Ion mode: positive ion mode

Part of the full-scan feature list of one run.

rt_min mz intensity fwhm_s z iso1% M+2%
4.96 732.047 3.4e1 6 - - -
4.96 733.072 7.8e1 4 - - -
4.96 529.017 7.7e1 3 - - -
4.96 1073.118 4.2e1 3 - - -
4.96 1128.032 3.9e1 4 - - -
4.97 437.020 4.7e1 4 - - -
5.01 209.154 3.4e1 3 - - -
5.01 1181.267 3.2e1 3 - - -
5.01 186.957 7.4e1 10 - - -
5.03 538.219 5.2e1 6 1 30 -
5.03 154.991 3.9e1 8 - - -
5.05 501.175 5.1e1 4 - - -
5.05 191.036 4.3e1 5 - - -
5.07 182.190 1.1e2 4 - - -
5.07 143.043 3.2e1 4 - - -
5.08 186.960 6.7e1 6 - - -
5.10 335.058 6.2e1 4 - - -
5.11 559.186 6.1e1 5 - - -
5.11 207.142 4.5e1 4 - - -
5.11 612.097 3.9e1 5 - - -
5.11 613.107 3.5e1 3 - - -
5.12 158.004 1.1e2 17 - - -
5.12 191.144 6.0e1 4 - - -
5.12 541.179 3.8e1 6 1 43 -
5.12 133.104 3.5e1 4 - - -
5.17 325.106 3.7e1 2 - - -
5.19 238.094 5.9e1 4 - - -
5.20 222.096 8.2e1 6 - - -
5.20 188.112 5.4e1 4 - - -
5.23 154.992 4.0e1 11 - - -
5.24 517.152 5.6e1 7 - - -
5.24 472.153 3.5e1 6 - - -
5.25 110.019 3.9e1 27 - - -
5.26 112.017 3.5e1 32 - - -
5.28 487.131 4.2e1 3 - - -
5.30 747.302 6.1e1 5 - - -
5.30 481.183 3.3e1 5 - - -
5.32 237.114 5.1e1 5 - - -
5.33 839.308 9.6e1 6 - - -
5.33 748.299 3.3e1 4 1 30 -
5.34 700.258 3.3e1 5 1 36 -
5.40 502.159 7.3e1 5 1 29 -
5.40 1202.355 1.3e2 5 1 64 29
5.40 592.166 1.2e2 6 1 62 -
5.40 207.066 8.9e1 7 - - -
5.40 369.115 8.3e1 5 1 29 -
5.41 559.143 4.6e1 6 - - -
5.42 559.155 5.4e1 5 - - -
5.44 624.211 6.8e1 6 - - -
5.44 638.229 3.6e1 6 - - -
5.44 631.131 3.5e1 5 - - -
5.45 615.154 4.3e1 5 - - -
5.49 524.167 1.1e2 5 1 26 -
5.51 610.202 7.0e1 10 - - -
5.53 111.984 4.0e1 5 - - -
5.56 102.014 5.6e1 32 - - -
5.56 111.988 3.4e1 6 - - -
5.63 182.976 4.1e1 12 - - -
5.63 442.085 3.3e1 7 - - -
5.67 111.983 4.0e1 14 - - -
5.69 576.172 5.6e1 7 - - -
5.70 207.156 4.1e1 4 - - -
5.71 665.264 7.6e1 4 1 52 -
5.72 665.275 6.8e1 6 1 58 -
5.72 604.273 3.2e1 4 - - -
5.72 592.164 1.1e2 7 1 55 -
5.72 207.066 1.0e2 6 - - -
5.72 351.106 8.2e1 6 - - -
5.72 646.085 4.7e1 3 - - -
5.72 615.145 4.0e1 6 - - -
5.73 617.128 5.1e1 5 - - -
5.74 603.264 6.2e1 5 - - -
5.75 809.302 1.0e2 7 1 44 20
5.77 370.120 9.1e1 3 - - -
5.77 309.225 4.1e1 7 - - -
5.82 154.988 4.7e1 8 - - -
5.82 143.042 3.6e1 24 - - -
5.83 159.968 3.5e1 19 - - -
5.83 335.055 3.4e1 7 - - -
5.84 111.985 3.5e1 9 - - -
5.88 533.033 7.6e1 3 - - -
5.88 502.077 6.5e1 8 - - -
5.89 252.109 1.2e2 9 1 18 -
5.89 534.032 1.1e2 8 - - -
5.89 516.060 5.7e1 6 - - -
5.89 436.115 4.2e1 6 - - -
5.90 434.071 7.9e1 7 - - -
5.90 478.114 5.0e1 6 - - -
5.90 647.250 4.2e1 7 1 51 -
5.90 420.139 3.9e1 6 - - -
5.90 837.325 3.8e1 6 - - -
5.90 899.209 3.6e1 5 - - -
5.91 531.026 5.2e1 3 - - -
5.92 474.157 4.1e1 3 - - -
5.92 186.132 3.3e1 7 - - -
5.94 434.064 6.6e1 3 - - -
5.94 635.258 5.1e1 3 - - -
5.94 619.256 4.5e1 4 - - -
5.95 369.111 9.3e1 7 - - -
5.95 536.027 4.2e1 2 - - -
